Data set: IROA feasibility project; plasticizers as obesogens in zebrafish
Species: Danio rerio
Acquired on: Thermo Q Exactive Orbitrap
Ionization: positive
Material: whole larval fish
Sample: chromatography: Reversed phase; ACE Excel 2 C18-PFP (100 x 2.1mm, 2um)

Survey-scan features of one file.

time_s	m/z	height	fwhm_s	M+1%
33	125.002	3.6e5	2	-
33	120.023	4.6e6	3	2
33	148.019	1.8e6	2	-
33	143.040	1.6e6	3	-
34	158.002	4.6e6	3	4
34	130.008	4.1e6	2	3
34	102.013	1.3e6	2	-
34	106.992	5.5e5	3	-
35	174.024	3.4e5	3	10
35	128.019	3.6e7	2	-
35	110.009	3.3e7	2	11
35	82.537	2.6e7	2	1
35	151.035	2.4e7	2	12
35	99.531	1.6e7	3	0
35	88.023	6.3e6	3	1
35	130.017	5.4e6	2	3
35	83.536	3.8e6	2	-
35	83.037	2.9e6	2	-
35	146.029	2.0e6	3	12
35	156.014	1.6e6	2	11
35	145.035	1.4e6	3	-
35	73.532	1.4e6	2	-
35	100.033	1.1e6	3	-
35	214.917	1.1e6	2	3
35	169.045	1.1e6	2	12
35	82.014	1.0e6	2	-
35	91.542	1.0e6	2	-
35	150.014	8.9e5	3	-
35	100.024	8.0e5	2	-
35	130.965	7.9e5	3	-
35	216.950	7.3e5	2	18
35	162.007	7.0e5	3	-
35	83.060	6.9e5	2	-
35	257.976	5.0e5	2	12
35	255.943	4.9e5	2	-
35	132.998	3.8e5	2	7
35	111.039	3.6e5	3	-
35	102.535	3.4e5	2	-
35	90.526	7.5e7	2	0
35	125.986	4.1e7	2	3
35	79.018	1.7e7	2	0
35	143.997	1.0e7	2	4
35	81.521	9.4e6	2	-
35	70.012	8.1e6	2	-
35	84.960	7.4e6	2	1
35	167.012	4.7e6	2	6
35	129.019	4.3e6	2	7
35	102.034	3.9e6	3	-
35	122.019	2.4e6	2	2
35	102.970	2.3e6	2	-
35	94.045	1.7e6	2	-
35	149.953	1.6e6	2	5
35	105.003	1.3e6	2	13
35	86.993	1.2e6	2	-
35	132.004	1.1e6	2	-
35	171.991	1.0e6	2	5
35	129.979	9.1e5	2	-
35	91.024	8.1e5	2	-
35	190.979	8.0e5	2	9
35	239.966	7.4e5	2	16
35	153.948	6.7e5	2	-
35	82.022	6.2e5	2	-
35	136.008	6.1e5	2	-
35	232.928	6.0e5	2	-
35	241.999	5.8e5	2	28
35	142.989	5.5e5	2	-
35	97.534	4.4e5	2	-
35	185.023	4.1e5	2	-
35	118.984	3.7e5	2	10
35	198.940	3.4e5	2	17
35	194.975	3.3e5	2	-
35	91.027	4.9e6	2	-
35	79.520	8.4e5	2	-
35	91.524	5.3e5	2	-
35	167.963	3.9e5	2	-
35	70.514	3.3e5	2	-
36	144.992	4.7e5	3	-
36	104.008	3.7e5	2	-
36	100.029	3.4e5	3	-
37	89.107	7.9e5	3	5
37	72.081	4.1e5	2	-
38	147.112	1.1e7	2	7
38	133.097	1.1e6	2	5
38	140.068	1.1e6	4	5
38	116.070	4.1e5	2	5
38	130.086	1.7e6	3	6
38	152.947	5.1e5	2	-
38	169.094	9.5e5	2	7
38	191.077	6.5e5	2	6
38	220.935	5.4e5	2	4
38	288.921	4.2e5	2	5
39	90.977	8.7e6	2	1
39	226.951	7.1e6	2	3
39	158.964	5.2e6	2	-
39	82.026	1.4e6	3	3
39	294.938	7.4e5	2	5
39	362.925	7.2e5	2	7
39	430.915	5.1e5	2	6
39	83.022	3.6e5	4	-
39	242.924	2.4e6	2	3
39	106.950	9.7e5	2	-
39	174.938	7.0e5	2	2
39	122.924	5.5e5	2	-
39	310.912	3.9e5	2	-
39	378.900	3.7e5	1	-
39	258.898	3.5e5	2	-
39	156.042	1.0e6	3	5
39	178.058	5.7e5	2	7
40	225.064	9.7e5	1	8
40	197.100	5.2e5	1	-
40	208.083	4.4e5	2	-
40	209.090	4.9e6	2	7
40	292.197	5.7e5	1	-
41	156.077	8.5e6	3	7
41	142.550	9.9e5	2	-
41	151.555	9.7e5	2	-
41	76.039	7.1e5	2	-
41	154.058	6.8e5	2	11
41	120.966	4.6e5	3	-
41	163.063	3.6e5	2	11
41	175.118	3.0e7	2	6
41	106.050	6.7e6	2	3
41	204.135	1.9e6	2	6
41	114.060	1.4e6	2	7
41	187.108	1.1e6	2	6
41	83.060	1.0e6	4	6
41	285.084	5.4e5	2	6
41	132.071	5.3e5	2	-
41	110.071	3.5e5	3	6
41	119.001	3.5e5	2	-
41	169.097	3.3e5	2	4
41	176.116	3.3e5	2	-
41	133.061	2.8e6	2	4
41	177.957	4.8e5	2	-
41	195.968	4.6e5	3	-
41	98.984	4.1e6	2	-
41	88.039	3.4e5	3	-
42	126.022	1.1e6	2	2
42	134.045	4.6e6	2	5
42	116.034	3.7e5	3	5
42	189.160	6.3e5	2	10
43	147.076	1.3e7	3	6
43	184.073	5.5e5	2	6
43	169.059	4.5e5	2	6
43	106.086	4.1e5	2	5
43	90.055	3.3e6	3	4
43	120.065	5.9e6	2	4
43	203.052	1.3e6	2	8
43	130.050	3.5e6	3	5
43	198.097	1.1e6	2	7
43	102.055	5.4e5	3	4
44	139.531	1.1e6	2	1
44	157.170	7.4e5	3	11
44	98.512	3.7e5	2	12
44	148.060	9.4e6	2	6
45	258.110	4.4e5	2	10
45	121.072	3.5e5	2	-
46	166.053	5.5e6	2	5
46	176.103	1.6e6	2	6
46	159.076	3.8e5	2	7
46	120.102	1.0e6	2	5
46	150.112	4.9e5	2	7
46	115.037	5.1e5	2	3
46	211.551	5.0e5	2	15
46	360.150	3.9e5	2	15
46	95.523	3.3e5	2	-
46	104.528	3.3e5	2	-
47	164.128	5.0e5	2	7
48	140.068	2.2e6	2	5
48	257.147	1.4e6	2	10
48	104.071	9.7e5	2	5
48	118.086	1.8e7	2	5
48	156.042	5.4e5	3	6
49	221.186	4.0e5	2	11
49	104.107	2.7e7	3	6
49	177.087	3.7e5	3	6
50	116.070	1.2e7	2	6
50	272.065	1.5e6	4	23
50	97.029	4.0e5	4	5
50	527.159	3.4e5	3	21
50	85.028	3.2e5	4	-
51	127.039	3.6e5	4	6
51	145.049	3.6e5	4	-
51	365.105	5.0e5	2	14
53	135.095	1.8e7	2	4
53	157.077	4.9e5	3	5
53	132.077	1.8e7	2	4
53	154.059	5.0e5	3	5
55	114.066	8.0e5	2	5
56	155.054	1.2e6	2	3
56	162.112	4.4e5	3	7
60	203.149	9.6e5	3	8
64	198.087	2.1e6	3	8
65	205.070	1.4e6	3	9
66	118.086	1.2e7	2	5
66	72.081	6.4e5	2	4
68	74.096	3.5e5	3	6
69	109.019	8.5e5	3	-
69	70.013	6.2e5	27	-
69	79.021	3.5e7	3	0
69	101.003	8.9e6	3	2
69	157.035	3.5e6	3	4
69	179.017	1.0e6	3	4
69	80.024	8.1e5	3	10
69	97.512	6.2e5	3	-
69	162.973	4.5e5	3	4
69	116.005	4.1e5	2	-
72	115.028	6.8e5	3	-
72	103.520	5.3e5	3	3
72	174.991	3.8e5	3	5
72	79.021	6.4e6	2	-
75	162.998	3.2e5	94	-
77	102.034	5.2e5	137	-
86	129.052	5.2e5	3	5
87	174.039	1.7e6	5	5
87	152.056	1.1e7	3	6
94	123.055	3.2e5	3	6
98	97.029	4.7e5	3	5
105	130.050	1.4e6	3	5
106	169.036	1.2e6	3	6
110	157.528	2.5e6	3	2
110	83.060	5.9e5	4	-
110	134.035	6.3e6	3	0
110	221.036	5.2e6	3	-
110	216.081	4.7e6	3	0
110	148.523	3.6e6	4	-
110	152.046	3.1e6	3	-
110	181.043	2.1e6	3	-
110	218.028	1.4e6	3	3
110	199.054	1.3e6	3	-
110	163.033	1.1e6	3	-
110	145.023	1.0e6	3	-
110	160.031	7.7e5	4	2
110	139.518	4.5e5	4	-
110	125.018	4.5e5	4	-
110	283.007	3.2e5	4	-
117	139.050	3.6e5	3	-
118	137.045	5.0e6	4	5
118	159.028	1.7e6	5	6
119	152.070	4.9e5	4	8
121	116.053	3.7e5	7	-
132	86.097	4.7e5	4	6
132	132.102	6.3e6	3	7
134	105.037	1.1e6	3	-
145	153.041	9.3e5	4	5
149	142.164	1.6e7	4	6
149	96.159	8.6e5	4	6
150	141.158	1.9e6	4	-
152	138.122	3.3e7	4	0
152	132.102	1.2e7	4	7
152	137.119	9.0e5	4	-
152	86.096	7.7e5	4	7
152	91.113	2.4e6	4	-
152	141.959	2.3e6	313	-
173	139.050	8.0e5	4	6
184	116.107	1.3e6	6	7
203	188.101	9.9e6	5	3
203	142.096	5.2e5	5	2
203	182.081	3.5e6	5	10
203	171.075	9.0e5	5	4
203	165.054	3.6e5	5	9
204	102.034	3.4e5	53	-
214	180.051	8.2e5	5	-
251	173.078	4.8e5	6	7
272	139.982	9.0e5	316	-
287	84.960	9.4e5	229	-
288	159.969	1.4e6	312	-
304	102.970	5.8e5	216	-
313	83.022	4.4e5	195	-
319	254.088	4.2e5	7	11
337	152.071	4.3e5	7	7
365	137.045	3.6e6	3	5
366	269.087	1.6e6	3	12
366	291.069	5.9e5	3	12
374	284.098	1.0e6	2	11
374	152.056	4.2e5	2	5
375	113.963	3.3e5	112	-
376	156.138	5.6e5	3	11
376	172.106	3.7e7	3	3
376	166.086	1.2e7	3	9
376	126.101	5.4e6	3	2
376	120.081	1.9e6	3	7
376	171.103	1.5e6	3	-
376	162.998	5.7e5	113	-
376	83.060	1.7e6	3	6
376	102.128	5.0e5	12	8
378	90.055	5.1e5	54	-
381	137.045	8.5e5	2	5
384	152.056	4.4e5	2	6
388	157.083	5.8e5	4	6
395	98.512	1.9e6	241	-
397	139.073	1.5e6	3	6
397	119.049	6.4e5	2	-
397	99.080	5.6e5	3	8
397	107.541	4.3e5	2	-
397	128.054	3.5e5	3	-
397	116.546	3.9e5	3	-
398	127.050	6.4e5	2	-
399	194.118	9.6e5	16	-
399	217.104	2.3e6	2	9
399	195.122	1.7e6	2	8
399	240.180	3.5e5	2	13
402	244.129	1.1e6	2	2
402	236.110	5.2e5	2	16
406	244.129	1.2e6	2	1
406	236.110	5.6e5	2	14
409	135.102	6.4e5	2	7
409	157.083	6.3e5	2	6
411	138.091	7.0e5	2	8
414	122.097	6.4e5	4	9
414	111.044	4.5e5	3	7
417	238.092	5.0e5	2	11
420	236.077	7.1e5	2	8
421	99.513	3.6e5	238	-
423	145.035	3.5e5	161	-
424	239.148	4.3e5	2	10
424	261.130	3.7e5	2	12
425	114.091	3.0e6	2	8
425	70.012	9.6e5	102	-
425	136.073	4.4e5	2	6
425	82.537	6.1e5	253	-
425	113.060	4.9e5	2	7
431	122.547	8.2e5	1	-
440	300.201	3.7e5	2	13
442	144.982	3.7e5	21	4
443	150.127	1.6e6	3	11
443	192.138	3.7e5	3	14
444	296.097	6.3e6	2	12
444	188.039	3.4e6	2	14
444	278.089	2.6e6	2	11
444	318.079	2.3e6	2	13
444	236.077	2.2e6	2	8
444	83.061	1.1e6	2	6
444	197.045	7.7e5	2	2
444	176.531	7.0e5	2	11
444	185.537	5.2e5	2	12
444	315.071	3.8e5	2	26
444	208.553	3.5e5	2	16
446	122.547	4.8e5	2	-
447	92.522	3.8e5	104	-
448	70.012	9.6e5	20	-
452	344.226	3.9e5	2	15
454	294.083	3.9e5	2	13
455	171.099	1.4e6	10	8
455	149.117	8.9e5	9	-
456	169.086	3.9e5	2	9
459	83.060	5.2e6	3	-
459	134.093	3.4e5	2	-
459	208.116	1.1e8	2	17
459	191.089	2.8e7	2	13
459	205.097	4.4e6	2	14
459	207.109	3.1e6	2	-
459	230.097	3.0e6	2	18
459	118.086	2.3e6	3	7
459	423.243	1.3e6	1	16
459	188.070	1.3e6	2	13
459	190.083	8.9e5	2	-
459	162.110	6.7e5	2	-
459	132.077	6.2e5	2	-
459	126.092	5.9e5	2	-
459	254.089	5.5e5	2	-
459	147.066	4.8e5	2	5
459	415.224	3.5e5	1	39
459	216.133	2.2e8	2	0
459	199.108	5.3e7	2	0
459	215.130	2.0e7	2	-
459	238.115	6.2e6	2	-
459	198.104	5.0e6	2	-
459	79.018	1.8e6	4	-
459	167.012	1.6e6	302	-
459	217.130	1.4e6	2	-
459	169.125	1.4e6	2	-
459	139.095	1.3e6	2	-
459	431.259	1.2e6	2	-
459	155.090	9.0e5	2	-
459	214.127	8.2e5	2	-
459	141.110	7.7e5	2	-
459	237.113	6.0e5	2	-
459	132.475	6.0e5	93	32
459	170.109	4.6e5	2	-
459	125.083	4.1e5	2	-
459	154.114	3.9e5	2	-
459	84.064	3.1e5	3	-
460	228.133	1.8e6	2	-
460	220.115	8.1e5	2	16
460	198.209	6.7e5	85	-
460	157.063	4.0e5	3	-
460	130.966	3.2e5	196	-
460	111.039	2.9e6	3	-
460	100.033	5.3e5	5	-
461	99.531	7.5e6	5	-
461	171.992	4.0e5	275	-
469	258.143	4.0e5	2	-
471	158.096	3.4e5	3	14
472	130.159	2.6e6	3	9
472	138.091	1.4e6	3	8
473	169.086	3.3e5	2	10
473	209.078	4.1e5	2	9
474	198.106	2.7e7	2	9
474	83.060	1.6e6	2	6
